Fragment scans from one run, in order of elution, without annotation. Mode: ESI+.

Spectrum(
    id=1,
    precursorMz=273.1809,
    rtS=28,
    masses=np.array([59.067,214.948,255.213,255.233,256.137,256.189,256.218]),
    heights=np.array([699,999,300,699,300,300,300])
)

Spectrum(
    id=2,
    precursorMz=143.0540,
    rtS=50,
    masses=np.array([60.042,82.995,83.000,83.007,84.080,101.004,101.105,101.108,102.095]),
    heights=np.array([196,392,607,392,607,392,607,999,392])
)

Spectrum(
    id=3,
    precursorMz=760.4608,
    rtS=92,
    masses=np.array([698.769,743.443,760.451,760.459,760.471]),
    heights=np.array([85,85,606,999,606])
)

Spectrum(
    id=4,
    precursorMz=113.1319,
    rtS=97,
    masses=np.array([56.053,57.081,69.036,84.073,84.993,85.078,96.047,113.132]),
    heights=np.array([500,500,999,500,500,500,500,500])
)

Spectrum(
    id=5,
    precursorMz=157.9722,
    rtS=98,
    masses=np.array([54.988,54.993,97.993,98.973,98.976,139.995,140.000,157.973,157.976]),
    heights=np.array([43,43,46,999,832,67,67,43,111])
)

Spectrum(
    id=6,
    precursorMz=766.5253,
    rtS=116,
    masses=np.array([386.874,683.448,691.761,692.706,694.898,766.518,766.530]),
    heights=np.array([49,49,49,49,49,999,852])
)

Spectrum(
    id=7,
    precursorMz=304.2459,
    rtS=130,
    masses=np.array([111.114,111.119,113.062,199.161,199.165,199.169,287.152,287.211,287.219,304.242,304.249]),
    heights=np.array([386,445,277,223,500,999,223,277,386,445,722])
)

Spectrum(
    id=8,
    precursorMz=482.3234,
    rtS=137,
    masses=np.array([89.067,184.070,283.167,465.369,465.378,465.405,482.327]),
    heights=np.array([141,436,281,999,577,281,999])
)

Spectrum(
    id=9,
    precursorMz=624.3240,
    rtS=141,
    masses=np.array([483.230,542.312,542.328,624.315,624.329]),
    heights=np.array([74,151,225,999,844])
)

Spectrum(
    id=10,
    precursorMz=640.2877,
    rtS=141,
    masses=np.array([170.127,542.331,578.249,640.288]),
    heights=np.array([54,109,54,999])
)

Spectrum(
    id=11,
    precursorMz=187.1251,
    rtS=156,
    masses=np.array([83.095,84.086,88.019,88.023,104.014,104.993,118.084,126.999,127.079,127.087,127.955,128.065,145.096,169.965,187.123,187.127]),
    heights=np.array([54,54,109,223,54,54,54,54,54,54,54,54,223,109,999,777])
)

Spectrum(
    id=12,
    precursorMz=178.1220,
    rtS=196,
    masses=np.array([56.972,58.068,72.041,88.019,91.049,91.055,119.047,119.051,119.054,178.121]),
    heights=np.array([15,31,15,15,15,31,47,93,47,999])
)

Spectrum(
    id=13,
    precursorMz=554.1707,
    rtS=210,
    masses=np.array([223.057,355.069,371.092,371.098,371.106,371.114,519.138,537.136,537.142,537.149,537.165,554.165,554.175]),
    heights=np.array([88,145,583,999,845,350,117,117,145,174,145,381,643])
)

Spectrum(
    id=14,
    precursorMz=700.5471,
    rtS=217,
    masses=np.array([177.105,638.774,638.813,639.485,656.833,656.935,657.029,700.552]),
    heights=np.array([57,57,57,57,57,57,57,999])
)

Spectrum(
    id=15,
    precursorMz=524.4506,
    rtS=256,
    masses=np.array([89.062,507.407,507.423,507.432,524.444,524.454]),
    heights=np.array([109,168,277,386,608,999])
)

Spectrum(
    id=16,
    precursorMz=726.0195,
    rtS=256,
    masses=np.array([91.054,726.018,726.029]),
    heights=np.array([46,712,999])
)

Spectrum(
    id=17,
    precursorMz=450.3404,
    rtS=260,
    masses=np.array([59.064,59.074,60.058,60.071,433.351,450.344]),
    heights=np.array([379,126,62,62,62,999])
)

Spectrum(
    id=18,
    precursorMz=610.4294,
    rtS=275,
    masses=np.array([355.064,355.072,417.368,593.487,608.286,610.424]),
    heights=np.array([178,277,455,187,187,999])
)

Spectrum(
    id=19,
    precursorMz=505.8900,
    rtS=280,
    masses=np.array([85.102,497.358,497.374,497.380,497.878,497.938,499.993,504.314,505.886]),
    heights=np.array([38,75,346,267,38,38,38,38,999])
)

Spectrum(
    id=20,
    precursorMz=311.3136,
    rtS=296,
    masses=np.array([57.069,253.166,279.223,294.287,294.292,311.316]),
    heights=np.array([42,85,85,85,132,999])
)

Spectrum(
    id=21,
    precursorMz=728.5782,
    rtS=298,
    masses=np.array([72.880,502.295,520.268,560.823,596.830,599.847,602.917,604.823,604.878,622.928,630.788,645.022,646.908,666.812,728.573,728.588]),
    heights=np.array([49,49,49,49,49,49,49,49,49,49,49,49,49,49,548,999])
)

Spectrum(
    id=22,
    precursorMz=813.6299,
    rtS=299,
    masses=np.array([603.807,627.791,647.122,707.912,739.465,742.777,751.827,752.288,753.393,772.594,813.626,813.634]),
    heights=np.array([34,34,34,34,34,34,34,34,34,67,999,617])
)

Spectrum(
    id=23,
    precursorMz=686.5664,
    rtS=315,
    masses=np.array([167.038,391.277,669.542,684.452,686.557,686.565,686.572]),
    heights=np.array([40,81,81,81,705,999,660])
)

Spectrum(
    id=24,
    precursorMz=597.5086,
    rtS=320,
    masses=np.array([88.114,265.124,491.982,532.056,535.801,580.470,580.484,597.505,597.512]),
    heights=np.array([42,42,84,42,84,255,255,999,999])
)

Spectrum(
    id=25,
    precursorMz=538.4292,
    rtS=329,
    masses=np.array([177.065,281.063,283.053,429.363,505.089,521.104,538.423]),
    heights=np.array([244,378,378,244,244,244,999])
)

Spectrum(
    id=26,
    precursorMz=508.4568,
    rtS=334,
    masses=np.array([195.116,491.412,491.422,491.428,491.437,491.450,508.452,508.461]),
    heights=np.array([61,283,501,440,283,126,999,732])
)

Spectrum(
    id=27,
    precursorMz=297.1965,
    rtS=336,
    masses=np.array([163.151,247.239,247.247,265.239,265.246,265.250,265.257,297.193,297.198]),
    heights=np.array([168,608,500,331,776,999,776,331,500])
)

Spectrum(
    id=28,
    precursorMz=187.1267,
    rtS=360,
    masses=np.array([59.994,67.060,104.999,111.046,123.086,126.971,127.092,127.954,128.958,141.055,145.091,145.098,169.969,187.124]),
    heights=np.array([54,54,109,54,54,54,54,54,54,54,109,168,223,999])
)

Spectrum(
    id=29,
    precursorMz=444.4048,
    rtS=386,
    masses=np.array([59.064,185.115,297.237,315.245,315.250,315.260,427.365,427.374,427.383,427.389,444.399,444.405]),
    heights=np.array([134,300,166,134,134,166,232,999,568,600,467,333])
)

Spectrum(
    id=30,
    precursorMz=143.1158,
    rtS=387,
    masses=np.array([59.063,83.000,84.082,101.006,101.013,101.105,101.112,102.092,143.113,143.117]),
    heights=np.array([97,150,247,150,97,150,150,150,999,854])
)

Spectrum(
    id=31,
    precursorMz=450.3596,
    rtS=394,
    masses=np.array([59.062,59.066,60.070,224.088,299.947,313.086,450.362]),
    heights=np.array([999,554,217,109,109,109,999])
)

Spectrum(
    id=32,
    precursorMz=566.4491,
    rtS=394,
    masses=np.array([460.893,462.800,470.329,478.058,478.945,492.951,504.902,522.828,522.883,522.976,534.229,544.212,548.423,564.678,566.443,566.449]),
    heights=np.array([54,54,54,54,54,54,54,54,54,54,54,54,54,54,999,554])
)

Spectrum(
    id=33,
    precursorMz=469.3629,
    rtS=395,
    masses=np.array([59.062,348.724,381.024,387.947,389.237,389.290,399.074,406.244,409.083,460.848,469.361]),
    heights=np.array([49,49,49,49,49,49,49,49,49,97,999])
)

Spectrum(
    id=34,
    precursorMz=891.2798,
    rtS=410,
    masses=np.array([59.060,752.542,777.190,786.993,787.128,820.150,829.068,869.124,891.273,891.285]),
    heights=np.array([53,53,53,53,53,53,53,112,999,556])
)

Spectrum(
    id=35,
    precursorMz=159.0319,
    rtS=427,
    masses=np.array([54.989,89.037,98.973,98.977,159.031,159.036]),
    heights=np.array([77,80,796,999,234,157])
)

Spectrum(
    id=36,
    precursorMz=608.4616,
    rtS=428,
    masses=np.array([59.065,450.386,504.239,518.874,521.475,523.257,544.792,546.895,546.928,546.997,591.348,608.457,608.464]),
    heights=np.array([54,54,54,54,54,54,54,54,54,54,108,891,999])
)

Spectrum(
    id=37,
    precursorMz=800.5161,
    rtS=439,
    masses=np.array([410.177,723.404,725.393,738.531,780.530,800.511,800.519,800.527]),
    heights=np.array([38,38,38,38,77,641,561,999])
)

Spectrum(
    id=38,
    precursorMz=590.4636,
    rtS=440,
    masses=np.array([59.062,59.070,59.074,504.933,508.390,508.842,590.458]),
    heights=np.array([68,68,68,34,34,34,999])
)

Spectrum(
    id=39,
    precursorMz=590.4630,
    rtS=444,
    masses=np.array([59.059,59.066,484.983,488.887,489.696,590.458,590.465]),
    heights=np.array([28,114,28,28,28,763,999])
)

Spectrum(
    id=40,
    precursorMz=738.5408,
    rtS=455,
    masses=np.array([59.067,549.498,597.473,655.769,676.764,699.165,723.530,738.531,738.539,738.551]),
    heights=np.array([53,107,107,53,53,53,107,887,887,999])
)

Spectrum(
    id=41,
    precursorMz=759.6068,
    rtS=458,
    masses=np.array([184.069,701.517,701.532,701.544,701.551,701.562,701.570,701.577,723.538,759.599,759.610]),
    heights=np.array([123,215,434,407,999,877,497,311,93,586,374])
)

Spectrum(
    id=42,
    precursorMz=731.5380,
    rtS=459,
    masses=np.array([184.076,391.283,518.343,596.665,625.873,627.684,631.584,638.202,665.624,669.984,670.079,670.866,678.882,679.692,679.743,687.812,687.946,700.888,731.529,731.540,731.548]),
    heights=np.array([46,46,46,46,46,46,46,46,46,46,46,46,46,46,46,46,46,46,907,999,617])
)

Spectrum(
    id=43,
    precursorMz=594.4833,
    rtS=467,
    masses=np.array([102.098,104.109,300.921,360.373,370.776,416.283,447.978,488.868,506.983,513.147,514.422,563.643,564.751,577.477,585.938,594.485,594.492]),
    heights=np.array([49,49,49,49,49,49,49,49,49,49,49,49,49,49,49,999,703])
)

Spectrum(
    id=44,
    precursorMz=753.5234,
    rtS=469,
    masses=np.array([104.108,730.482,730.531,730.547,730.558,753.523]),
    heights=np.array([40,80,124,284,124,999])
)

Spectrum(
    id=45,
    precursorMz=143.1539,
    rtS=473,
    masses=np.array([59.066,84.078,84.084,101.008,101.070,101.098,101.108,102.091,143.155]),
    heights=np.array([115,178,178,115,115,115,235,115,999])
)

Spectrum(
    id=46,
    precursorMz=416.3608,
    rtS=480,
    masses=np.array([88.111,205.119,206.132,227.197,244.923,246.919,257.961,292.231,323.156,416.361]),
    heights=np.array([93,47,47,47,47,47,47,47,47,999])
)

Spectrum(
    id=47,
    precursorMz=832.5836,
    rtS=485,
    masses=np.array([781.522,781.537,781.561,832.575,832.583,832.595]),
    heights=np.array([110,356,137,803,999,771])
)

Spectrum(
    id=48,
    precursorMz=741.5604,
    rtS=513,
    masses=np.array([184.071,679.883,741.559,741.567]),
    heights=np.array([46,46,810,999])
)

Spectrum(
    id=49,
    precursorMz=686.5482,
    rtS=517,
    masses=np.array([122.160,571.531,571.538,571.544,571.551,571.558,669.509,686.546]),
    heights=np.array([39,78,319,358,237,237,78,999])
)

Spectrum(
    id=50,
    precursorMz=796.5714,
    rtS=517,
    masses=np.array([150.139,692.802,692.865,693.032,718.927,736.397,736.766,738.070,740.883,744.656,796.562,796.578]),
    heights=np.array([54,54,54,54,54,54,54,54,54,54,999,892])
)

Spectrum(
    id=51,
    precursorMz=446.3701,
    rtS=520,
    masses=np.array([139.077,193.084,290.294,308.307,400.367,418.359,426.294,428.344,430.092,446.368,446.377]),
    heights=np.array([103,103,103,103,103,51,51,51,103,839,999])
)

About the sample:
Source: Homo sapiens
Preparation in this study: Plasma lipid extraction; UPLC (ACQUITY H-Class) coupled to TripleTOF 5600 mass spectrometer.
Study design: Plasma lipidomics of women with cervical intraepithelial neoplasia grades 1 and 2/3, cervical cancer, and healthy controls. The study asks how plasma lipids change along progression from normal to precancer to cancer.
Sample: material: plasma; clinical group: healthy control
Study: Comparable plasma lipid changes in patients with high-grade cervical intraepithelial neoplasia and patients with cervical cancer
